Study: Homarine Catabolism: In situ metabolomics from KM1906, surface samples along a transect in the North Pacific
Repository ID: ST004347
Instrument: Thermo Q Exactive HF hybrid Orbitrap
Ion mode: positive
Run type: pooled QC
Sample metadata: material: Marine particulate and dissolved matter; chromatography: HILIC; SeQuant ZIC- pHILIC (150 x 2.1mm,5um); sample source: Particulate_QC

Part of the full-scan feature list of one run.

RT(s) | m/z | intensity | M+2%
137 | 292.212 | 3.9e4 | -
137 | 296.159 | 3.7e4 | -
137 | 211.108 | 3.7e4 | -
137 | 224.140 | 3.7e4 | -
137 | 246.134 | 3.7e4 | -
137 | 127.087 | 3.6e4 | -
137 | 242.139 | 3.6e4 | -
137 | 308.161 | 3.5e4 | -
137 | 494.261 | 3.4e4 | -
137 | 142.086 | 3.4e4 | -
137 | 173.081 | 3.4e4 | -
137 | 244.155 | 3.2e4 | -
137 | 210.112 | 3.0e4 | -
137 | 292.176 | 2.9e4 | -
137 | 272.150 | 2.8e4 | -
137 | 111.045 | 2.7e4 | -
137 | 244.118 | 2.6e4 | -
137 | 372.202 | 2.4e4 | -
138 | 359.243 | 1.9e5 | -
138 | 165.114 | 1.7e5 | -
138 | 135.097 | 1.5e5 | -
138 | 225.134 | 1.3e5 | -
138 | 315.191 | 1.2e5 | -
138 | 192.096 | 1.2e5 | -
138 | 360.249 | 1.1e5 | -
138 | 221.096 | 9.5e4 | -
138 | 230.248 | 7.9e4 | -
138 | 156.102 | 7.1e4 | -
138 | 125.096 | 6.2e4 | -
138 | 253.119 | 5.4e4 | -
138 | 290.171 | 5.2e4 | -
138 | 313.177 | 4.9e4 | -
138 | 171.102 | 4.8e4 | -
138 | 248.164 | 4.3e4 | -
138 | 266.125 | 4.3e4 | -
138 | 184.097 | 4.1e4 | -
138 | 121.065 | 3.9e4 | -
138 | 330.264 | 3.7e4 | -
138 | 303.145 | 3.6e4 | -
138 | 125.082 | 3.6e4 | -
